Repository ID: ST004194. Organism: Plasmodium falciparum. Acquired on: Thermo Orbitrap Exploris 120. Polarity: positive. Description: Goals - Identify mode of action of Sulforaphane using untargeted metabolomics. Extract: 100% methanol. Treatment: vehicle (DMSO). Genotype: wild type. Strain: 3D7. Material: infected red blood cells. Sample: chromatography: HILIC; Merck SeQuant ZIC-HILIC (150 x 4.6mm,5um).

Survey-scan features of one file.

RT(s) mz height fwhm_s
147 830.570 1.2e6 13
147 89.620 1.2e6 15
147 883.610 1.1e6 17
147 86.840 7.4e5 10
147 820.585 7.4e5 10
147 651.411 6.9e5 5
147 641.405 6.0e5 8
147 726.544 5.4e5 5
147 796.548 4.8e5 8
148 715.510 2.1e6 54
148 538.520 1.9e6 26
148 728.523 1.7e6 14
148 86.729 1.7e6 19
148 447.384 1.4e6 12
148 774.564 7.4e5 9
148 798.564 7.3e5 11
148 89.731 5.3e5 9
148 92.734 4.2e5 5
148 695.661 3.9e5 7
149 692.524 1.3e6 28
149 429.373 1.1e6 16
149 391.284 1.0e6 26
149 826.595 7.2e5 10
149 765.527 2.1e6 34
149 87.064 2.0e6 27
149 822.601 1.6e6 45
149 84.062 1.5e6 30
149 623.296 1.3e6 9
149 769.593 9.3e5 11
149 691.511 8.4e5 14
149 84.174 6.7e5 12
150 804.554 2.1e6 11
150 89.955 1.7e6 29
150 752.525 1.1e6 21
150 778.539 1.1e6 18
150 761.634 1.1e6 6
150 627.899 1.0e6 5
150 705.526 8.7e5 47
150 539.523 7.9e5 14
151 663.576 6.1e5 10
152 651.523 1.7e6 5
152 680.930 1.2e6 8
152 769.232 9.4e5 11
152 694.038 9.3e5 6
152 706.592 7.8e5 11
153 690.658 1.9e6 25
153 700.553 1.7e6 5
153 705.111 1.7e6 29
153 667.723 1.2e6 9
153 654.514 9.6e5 7
153 706.945 8.7e5 7
154 771.574 2.1e6 51
154 640.704 1.9e6 5
154 636.704 1.9e6 13
154 651.635 1.2e6 11
154 728.559 9.4e5 125
154 623.194 9.3e5 9
154 203.081 8.1e5 9
155 680.651 2.2e6 21
155 676.206 1.7e6 10
155 646.297 1.7e6 12
155 618.893 1.5e6 25
155 763.478 1.3e6 15
155 744.467 1.3e6 23
155 758.524 1.2e6 41
155 636.221 1.1e6 7
155 81.507 7.3e5 51
156 666.310 2.1e6 25
156 742.574 2.1e6 38
156 666.422 2.0e6 7
156 81.396 2.0e6 55
156 636.736 1.9e6 17
156 646.409 1.8e6 25
156 792.554 1.7e6 55
156 720.009 1.6e6 23
156 87.288 1.5e6 56
156 707.045 1.5e6 5
156 685.233 1.5e6 15
156 695.550 1.5e6 21
156 760.643 1.4e6 15
156 700.107 1.3e6 7
156 720.121 1.3e6 9
156 641.628 1.2e6 12
156 626.953 9.3e5 10
156 794.607 8.6e5 7
157 705.222 2.1e6 19
157 656.526 1.8e6 32
157 798.601 1.8e6 87
157 656.304 1.6e6 23
157 640.406 1.4e6 6
157 729.567 1.3e6 11
157 719.578 1.3e6 23
157 807.630 1.1e6 20
157 656.232 1.1e6 7
157 739.465 1.0e6 12
157 739.241 8.8e5 6
157 780.114 7.3e5 5
158 695.104 9.5e5 7
158 617.281 6.8e5 6
158 818.511 6.8e5 8
159 627.597 2.2e6 14
159 649.510 2.0e6 11
159 680.831 1.9e6 19
159 774.736 1.6e6 7
159 734.462 1.6e6 15
159 614.289 1.3e6 5
159 758.100 1.2e6 8
159 754.363 1.1e6 18
159 646.744 1.1e6 11
159 631.956 1.0e6 9
159 749.248 1.0e6 15
159 780.240 9.3e5 8
159 651.189 1.9e6 15
159 739.576 1.8e6 5
159 627.898 1.7e6 6
159 621.949 1.5e6 12
159 648.319 1.2e6 23
159 710.448 1.0e6 12
159 623.597 8.5e5 5
159 708.446 7.2e5 12
160 693.837 2.4e6 12
160 661.084 2.3e6 17
160 670.756 2.1e6 25
160 676.094 1.9e6 16
160 644.408 1.8e6 11
160 719.898 1.8e6 13
160 689.636 1.8e6 11
160 702.543 1.7e6 19
160 665.865 1.7e6 13
160 672.425 1.6e6 19
160 714.895 1.5e6 28
160 664.329 1.4e6 9
160 751.548 1.3e6 35
160 632.218 1.3e6 9
160 636.903 1.3e6 14
160 680.329 1.3e6 13
160 90.067 1.1e6 64
160 695.773 1.1e6 19
160 752.723 1.1e6 7
160 686.433 1.1e6 6
160 614.390 1.0e6 5
160 799.604 9.5e5 46
160 636.849 7.7e5 13
161 715.117 1.9e6 14
161 645.108 1.9e6 17
161 734.795 1.9e6 5
161 660.326 1.6e6 23
161 618.993 1.5e6 29
161 631.901 1.4e6 17
161 656.638 1.4e6 7
161 648.228 1.1e6 20
162 685.766 2.3e6 9
162 710.225 2.1e6 15
162 660.973 2.1e6 6
162 623.396 2.1e6 7
162 710.113 2.0e6 14
162 641.740 2.0e6 15
162 653.913 1.9e6 17
162 675.648 1.8e6 16
162 628.398 1.8e6 18
162 710.002 1.7e6 9
162 768.588 1.6e6 48
162 729.792 1.6e6 23
162 693.636 1.4e6 14
162 627.497 1.4e6 21
162 708.571 1.1e6 8
162 706.594 1.1e6 15
162 649.410 1.1e6 10
162 668.241 1.0e6 8
163 695.327 2.2e6 17
163 724.678 2.0e6 9
163 675.926 1.8e6 28
163 631.845 1.6e6 18
163 700.107 1.5e6 5
163 802.126 1.4e6 10
163 680.986 1.4e6 13
163 656.597 1.3e6 8
163 689.134 1.3e6 19
163 715.750 1.2e6 5
163 720.121 1.1e6 10
163 697.939 1.0e6 23
163 622.061 9.4e5 20
163 636.960 7.8e5 7
164 650.012 2.4e6 4
164 671.925 2.3e6 15
164 664.420 2.2e6 13
164 623.295 2.1e6 9
164 636.301 2.0e6 8
164 705.334 1.9e6 10
164 658.918 1.9e6 15
164 636.625 1.8e6 15
164 684.831 1.8e6 25
164 676.547 1.6e6 55
164 715.229 1.3e6 11
164 656.081 1.2e6 16
164 761.552 1.2e6 43
164 660.235 1.0e6 8
164 203.081 9.9e5 102
164 687.576 9.3e5 11
164 689.735 9.2e5 10
